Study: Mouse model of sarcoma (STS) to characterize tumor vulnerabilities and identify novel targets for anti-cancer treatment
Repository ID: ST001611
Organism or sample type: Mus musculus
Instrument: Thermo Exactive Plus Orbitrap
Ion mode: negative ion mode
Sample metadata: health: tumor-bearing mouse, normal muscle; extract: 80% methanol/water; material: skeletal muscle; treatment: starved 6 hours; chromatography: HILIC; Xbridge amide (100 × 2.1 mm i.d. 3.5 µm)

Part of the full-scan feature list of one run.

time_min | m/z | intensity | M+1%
2.40 | 240.000 | 8.2e4 | -
2.40 | 144.067 | 7.7e4 | -
2.40 | 254.080 | 6.5e4 | -
2.40 | 115.921 | 6.0e4 | -
2.40 | 152.996 | 4.9e4 | -
2.40 | 160.062 | 4.3e4 | -
2.40 | 167.018 | 2.1e4 | -
2.40 | 126.003 | 2.0e4 | -
2.40 | 197.028 | 1.2e4 | -
2.40 | 222.023 | 1.1e4 | -
2.40 | 235.997 | 9.7e3 | -
2.42 | 78.919 | 2.9e5 | -
2.42 | 95.952 | 2.2e5 | -
2.42 | 114.936 | 2.1e5 | -
2.42 | 88.997 | 2.0e5 | -
2.42 | 155.002 | 1.8e5 | -
2.42 | 146.983 | 1.7e5 | -
2.42 | 311.169 | 1.5e5 | 21
2.42 | 153.982 | 1.3e5 | -
2.42 | 209.024 | 1.1e5 | -
2.42 | 79.957 | 1.0e5 | -
2.42 | 300.040 | 9.8e4 | -
2.42 | 112.955 | 9.3e4 | -
2.42 | 117.929 | 6.9e4 | -
2.42 | 223.039 | 6.8e4 | -
2.42 | 148.980 | 6.5e4 | -
2.42 | 198.024 | 6.3e4 | -
2.42 | 339.200 | 5.8e4 | -
2.42 | 95.976 | 4.7e4 | -
2.42 | 774.541 | 4.3e4 | -
2.42 | 174.023 | 4.1e4 | -
2.42 | 82.954 | 3.5e4 | -
2.42 | 211.001 | 3.5e4 | -
2.42 | 147.066 | 3.2e4 | -
2.42 | 182.013 | 2.9e4 | -
2.42 | 145.054 | 1.4e4 | -
2.42 | 214.988 | 1.3e4 | -
2.42 | 248.973 | 1.2e4 | -
2.42 | 173.005 | 9.5e3 | -
2.42 | 191.108 | 7.3e3 | -
2.44 | 152.002 | 2.5e5 | -
2.44 | 325.185 | 1.7e5 | 26
2.44 | 165.019 | 1.1e5 | -
2.44 | 140.986 | 1.0e5 | -
2.44 | 116.934 | 9.5e4 | -
2.44 | 167.013 | 9.2e4 | -
2.44 | 135.945 | 8.0e4 | -
2.44 | 297.153 | 6.2e4 | -
2.44 | 749.528 | 5.2e4 | -
2.44 | 172.991 | 4.1e4 | -
2.44 | 390.315 | 4.0e4 | -
2.44 | 158.912 | 3.6e4 | -
2.44 | 217.012 | 3.0e4 | -
2.44 | 109.004 | 2.7e4 | -
2.44 | 123.020 | 2.6e4 | -
2.44 | 112.986 | 2.6e4 | -
2.44 | 110.976 | 2.5e4 | -
2.44 | 514.284 | 2.2e4 | -
2.44 | 145.048 | 1.5e4 | -
2.44 | 223.997 | 1.2e4 | -
2.44 | 721.505 | 1.0e4 | -
2.44 | 257.064 | 8.8e3 | -
2.46 | 132.868 | 1.4e5 | -
2.46 | 311.296 | 7.1e4 | 16
2.46 | 80.965 | 6.7e4 | -
2.46 | 180.034 | 6.0e4 | -
2.46 | 160.911 | 4.0e4 | -
2.46 | 216.981 | 3.2e4 | -
2.46 | 377.283 | 1.5e4 | -
2.46 | 655.274 | 1.5e4 | -
2.48 | 134.865 | 6.5e4 | -
2.48 | 398.320 | 3.1e4 | -
2.48 | 163.908 | 2.8e4 | -
2.48 | 125.991 | 1.6e4 | -
2.50 | 89.019 | 1.7e5 | -
2.50 | 223.798 | 2.5e4 | -
2.50 | 715.308 | 8.7e3 | -
2.52 | 88.940 | 2.7e4 | -
2.54 | 89.034 | 1.8e5 | -
2.54 | 89.036 | 7.4e4 | -
2.54 | 137.941 | 3.5e4 | -
2.54 | 203.989 | 3.4e4 | -
2.54 | 146.028 | 2.5e4 | -
2.54 | 281.052 | 1.2e4 | -
2.56 | 197.032 | 1.6e5 | -
2.56 | 79.957 | 9.1e4 | -
2.56 | 140.002 | 5.7e4 | -
2.56 | 131.035 | 4.5e4 | -
2.56 | 200.986 | 1.3e4 | -
2.58 | 487.367 | 1.3e5 | 32
2.58 | 125.929 | 7.2e4 | -
2.58 | 96.960 | 3.6e4 | -
2.58 | 135.971 | 1.2e4 | -
2.58 | 479.224 | 8.3e3 | -
2.60 | 126.998 | 6.2e4 | -
2.60 | 106.981 | 3.7e4 | -
2.60 | 714.304 | 3.4e4 | -
2.62 | 181.000 | 6.7e4 | -
2.64 | 126.905 | 1.3e5 | -
2.64 | 775.552 | 1.3e5 | 46
2.64 | 83.025 | 6.8e4 | -
2.64 | 761.539 | 3.9e4 | -
2.64 | 293.176 | 3.7e4 | -
2.64 | 153.992 | 2.3e4 | -
2.64 | 716.301 | 1.2e4 | -
2.66 | 223.997 | 2.4e5 | -
2.66 | 189.004 | 1.6e5 | -
2.66 | 72.993 | 8.8e4 | -
2.66 | 235.997 | 6.7e4 | -
2.66 | 161.009 | 5.9e4 | -
2.66 | 119.976 | 4.2e4 | -
2.66 | 226.012 | 2.4e4 | -
2.68 | 145.014 | 2.9e5 | -
2.68 | 861.555 | 2.6e5 | 50
2.68 | 124.988 | 2.5e5 | -
2.68 | 85.030 | 2.4e5 | -
2.68 | 178.000 | 2.3e5 | -
2.68 | 881.523 | 1.9e5 | 87
2.68 | 192.067 | 1.7e5 | -
2.68 | 810.532 | 1.6e5 | 49
2.68 | 114.020 | 1.5e5 | -
2.68 | 460.320 | 1.2e5 | -
2.68 | 115.004 | 1.2e5 | -
2.68 | 496.297 | 1.2e5 | -
2.68 | 552.273 | 1.1e5 | -
2.68 | 129.031 | 1.1e5 | -
2.68 | 833.521 | 1.1e5 | -
2.68 | 148.040 | 1.1e5 | -
2.68 | 786.534 | 1.0e5 | 41
2.68 | 498.294 | 9.0e4 | -
2.68 | 137.024 | 8.8e4 | -
2.68 | 131.071 | 8.3e4 | -
2.68 | 75.009 | 6.7e4 | -
2.68 | 83.014 | 6.7e4 | -
2.68 | 146.025 | 5.4e4 | -
2.68 | 265.075 | 5.1e4 | -
2.68 | 327.182 | 4.9e4 | -
2.68 | 89.047 | 3.9e4 | -
2.68 | 172.098 | 3.4e4 | -
2.68 | 514.285 | 1.8e4 | -
2.68 | 116.035 | 1.3e4 | -
2.70 | 164.021 | 3.1e5 | -
2.70 | 279.233 | 3.0e5 | -
2.70 | 178.051 | 2.7e5 | -
2.70 | 806.502 | 2.6e5 | 58
2.70 | 396.349 | 2.3e5 | 31
2.70 | 283.264 | 1.7e5 | 18
2.70 | 134.074 | 1.5e5 | -
2.70 | 89.014 | 1.5e5 | -
2.70 | 470.281 | 1.1e5 | -
2.70 | 434.305 | 9.7e4 | -
2.70 | 135.990 | 8.6e4 | -
2.70 | 187.098 | 8.6e4 | -
2.70 | 832.517 | 8.2e4 | -
2.70 | 259.023 | 7.6e4 | -
2.70 | 496.278 | 7.5e4 | -
2.70 | 472.278 | 6.2e4 | -
2.70 | 788.548 | 5.8e4 | 21
2.70 | 158.082 | 5.5e4 | -
2.70 | 432.289 | 5.1e4 | -
2.70 | 621.337 | 4.3e4 | -
2.70 | 180.061 | 3.0e4 | -
2.70 | 820.516 | 2.9e4 | -
2.70 | 880.517 | 2.8e4 | -
2.70 | 261.020 | 2.7e4 | -
2.70 | 135.045 | 2.4e4 | -
2.70 | 160.041 | 1.9e4 | -
2.70 | 758.502 | 1.3e4 | -
2.72 | 89.015 | 2.5e5 | -
2.72 | 251.202 | 1.1e5 | -
2.72 | 103.004 | 9.8e4 | -
2.72 | 430.273 | 4.5e4 | -
2.72 | 205.160 | 3.1e4 | -
2.72 | 127.076 | 3.0e4 | -
2.72 | 116.972 | 2.6e4 | -
2.72 | 409.236 | 2.5e4 | -
2.72 | 195.811 | 2.4e4 | -
2.72 | 74.025 | 2.2e4 | -
2.74 | 134.895 | 2.4e5 | -
2.74 | 227.202 | 2.2e5 | 13
2.74 | 89.043 | 8.9e4 | -
2.74 | 96.922 | 8.9e4 | -
2.74 | 256.077 | 4.7e4 | -
2.74 | 568.269 | 3.7e4 | -
2.74 | 193.100 | 3.3e4 | -
2.74 | 197.808 | 2.6e4 | -
2.74 | 140.976 | 2.4e4 | -
2.74 | 184.944 | 2.2e4 | -
2.74 | 232.119 | 2.1e4 | -
2.74 | 188.093 | 1.3e4 | -
2.74 | 148.864 | 1.2e4 | -
2.76 | 293.034 | 2.0e5 | -
2.76 | 626.349 | 1.2e5 | 32
2.76 | 524.299 | 8.2e4 | 38
2.76 | 136.892 | 6.9e4 | -
2.76 | 406.274 | 6.5e4 | -
2.76 | 440.234 | 5.4e4 | -
2.76 | 96.970 | 5.2e4 | -
2.76 | 298.990 | 4.6e4 | -
2.76 | 125.036 | 3.9e4 | -
